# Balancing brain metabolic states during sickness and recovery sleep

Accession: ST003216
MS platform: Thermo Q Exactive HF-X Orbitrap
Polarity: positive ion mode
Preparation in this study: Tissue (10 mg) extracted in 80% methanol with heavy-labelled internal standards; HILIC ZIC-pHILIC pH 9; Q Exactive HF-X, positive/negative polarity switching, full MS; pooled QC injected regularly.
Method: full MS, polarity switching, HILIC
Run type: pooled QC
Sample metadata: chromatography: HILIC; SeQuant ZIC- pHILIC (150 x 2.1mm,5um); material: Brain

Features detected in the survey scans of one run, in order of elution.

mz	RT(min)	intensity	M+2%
516.425	9.60	7.7e5	-
345.071	9.60	6.8e5	-
501.007	9.60	4.7e5	-
358.122	9.60	2.8e5	-
884.113	9.60	2.8e5	-
194.085	9.62	5.6e6	-
218.113	9.62	1.1e6	-
198.953	9.62	3.5e5	-
214.099	9.64	6.8e5	-
186.078	9.64	6.1e5	-
241.121	9.64	5.1e5	-
224.103	9.66	2.6e6	-
112.555	9.66	1.7e6	-
582.060	9.66	1.0e6	-
260.053	9.66	8.4e5	-
95.060	9.66	7.0e5	-
184.054	9.66	6.1e5	-
234.077	9.66	5.3e5	-
93.045	9.66	5.0e5	-
184.095	9.66	4.8e5	-
111.055	9.66	3.4e5	-
182.056	9.66	2.9e5	-
223.119	9.68	5.0e6	-
121.068	9.68	4.7e6	-
171.005	9.68	2.2e6	-
188.032	9.68	1.2e6	-
242.127	9.68	9.9e5	-
212.070	9.68	6.1e5	-
179.129	9.68	5.0e5	-
121.570	9.68	4.8e5	-
192.987	9.68	4.4e5	-
263.111	9.68	3.9e5	-
176.067	9.68	3.4e5	-
452.217	9.68	3.1e5	-
248.982	9.68	3.1e5	-
187.071	9.68	2.9e5	-
122.081	9.70	3.5e6	-
191.066	9.70	1.7e6	-
255.064	9.70	6.6e5	-
157.074	9.70	6.5e5	-
270.100	9.70	6.1e5	-
126.055	9.70	5.5e5	-
848.210	9.70	5.0e5	-
771.114	9.70	3.5e5	-
313.176	9.70	3.1e5	-
151.075	9.70	2.6e5	-
98.060	9.70	2.5e5	-
128.107	9.71	3.3e6	-
124.087	9.71	2.8e6	-
262.103	9.71	1.4e6	-
177.055	9.71	1.2e6	-
144.066	9.71	1.1e6	-
212.089	9.71	7.8e5	-
630.070	9.71	7.3e5	-
625.115	9.71	7.2e5	-
338.341	9.71	6.1e5	-
212.120	9.71	5.9e5	-
166.097	9.71	5.5e5	-
488.394	9.71	4.2e5	-
241.159	9.71	4.1e5	-
156.092	9.71	4.0e5	-
304.248	9.71	3.5e5	-
131.034	9.71	3.4e5	-
165.114	9.71	2.8e5	-
166.071	9.71	2.6e5	-
112.087	9.71	2.5e5	-
608.088	9.73	5.2e6	6
249.045	9.73	4.4e6	9
277.139	9.73	3.9e6	-
204.087	9.73	3.1e6	-
135.101	9.73	3.1e6	-
138.055	9.73	2.6e6	-
156.079	9.73	6.5e5	-
96.044	9.73	4.5e5	-
819.124	9.73	4.5e5	-
426.991	9.73	2.9e5	-
245.038	9.73	2.7e5	-
186.076	9.75	1.7e6	-
290.020	9.75	1.3e6	-
423.130	9.75	8.1e5	-
234.025	9.75	6.7e5	-
148.072	9.75	6.2e5	-
405.009	9.75	5.0e5	-
239.031	9.75	4.4e5	-
216.014	9.75	3.3e5	-
195.017	9.75	2.7e5	-
423.078	9.77	2.6e6	-
215.103	9.77	1.0e6	-
282.118	9.77	6.3e5	-
213.040	9.77	3.9e5	-
639.072	9.79	2.2e6	-
120.066	9.79	5.8e5	-
148.060	9.81	3.5e6	-
560.090	9.81	1.3e6	-
384.150	9.81	1.3e6	-
235.092	9.81	1.3e6	-
324.059	9.81	1.2e6	-
112.050	9.81	1.1e6	-
506.014	9.81	9.7e5	-
241.049	9.81	7.3e5	-
604.000	9.81	3.8e5	-
198.076	9.81	3.4e5	-
135.102	9.83	3.1e6	-
855.065	9.83	2.6e6	-
450.018	9.83	1.7e6	-
615.154	9.83	9.0e5	-
107.007	9.83	6.0e5	-
74.060	9.83	5.6e5	-
107.009	9.83	4.8e5	-
194.085	9.85	5.2e6	-
136.062	9.85	2.7e6	-
776.083	9.85	2.3e6	-
697.101	9.85	1.3e6	-
353.062	9.85	1.2e6	-
175.083	9.85	1.1e6	-
371.036	9.85	6.6e5	-
639.124	9.85	5.3e5	-
427.031	9.85	3.0e5	-
917.101	9.85	2.8e5	-
525.018	9.85	2.6e5	-
250.093	9.86	1.4e6	-
298.097	9.86	7.2e5	-
278.125	9.86	5.4e5	-
265.177	9.86	4.6e5	-
611.011	9.86	3.3e5	-
550.040	9.86	3.3e5	-
231.026	9.86	2.6e5	-
710.074	9.88	1.4e6	-
220.004	9.88	1.2e6	-
631.092	9.88	1.2e6	-
180.087	9.88	4.5e5	-
217.082	9.88	3.0e5	-
142.022	9.88	2.8e5	-
353.114	9.90	1.0e6	-
343.012	9.90	7.5e5	-
142.040	9.90	5.5e5	-
271.105	9.90	5.3e5	-
142.031	9.90	4.8e5	-
466.020	9.90	4.7e5	-
111.080	9.90	3.8e5	-
113.060	9.90	3.1e5	-
424.064	9.92	5.0e6	-
194.085	9.92	4.8e6	-
565.083	9.92	1.2e6	-
305.027	9.92	7.0e5	-
706.102	9.92	4.1e5	-
600.028	9.92	3.6e5	-
143.023	9.92	2.9e5	-
114.066	9.94	3.1e6	-
422.978	9.94	6.0e5	-
589.029	9.94	5.7e5	-
687.005	9.94	3.8e5	-
299.970	9.94	3.0e5	-
663.060	9.94	2.8e5	-
545.987	9.96	2.0e6	-
143.030	9.96	1.6e6	-
247.129	9.96	1.5e6	-
164.008	9.96	1.1e6	-
212.089	9.96	6.1e5	-
459.009	9.96	5.1e5	-
221.077	9.96	4.3e5	-
643.963	9.96	3.0e5	-
502.944	9.98	3.2e6	-
379.936	9.98	5.8e5	-
486.985	9.98	3.0e5	-
482.954	9.98	2.9e5	-
317.990	10.00	1.2e6	-
240.003	10.00	3.7e5	-
248.088	10.00	3.6e5	-
459.902	10.01	5.5e6	3
465.078	10.01	5.2e5	-
443.942	10.01	4.9e5	-
679.802	10.01	3.9e5	-
372.045	10.01	3.1e5	-
439.912	10.01	3.0e5	-
599.835	10.01	2.8e5	-
335.073	10.03	1.4e6	-
127.039	10.03	6.1e5	-
294.938	10.03	3.5e5	-
169.122	10.03	3.2e5	-
140.011	10.05	3.8e6	-
116.011	10.05	2.1e6	-
97.028	10.05	1.5e6	-
81.033	10.05	1.5e6	-
400.900	10.05	1.3e6	-
181.071	10.05	6.1e5	-
514.837	10.05	4.2e5	-
636.759	10.05	2.9e5	-
399.904	10.05	2.8e5	-
338.076	10.07	3.4e6	-
135.102	10.07	3.1e6	-
120.966	10.07	3.7e5	-
248.053	10.07	2.7e5	-
203.053	10.09	3.0e6	-
274.948	10.09	1.0e6	-
433.887	10.09	4.6e5	-
400.970	10.09	3.6e5	-
620.800	10.09	2.8e5	-
198.092	10.09	2.6e5	-
244.079	10.11	4.9e5	-
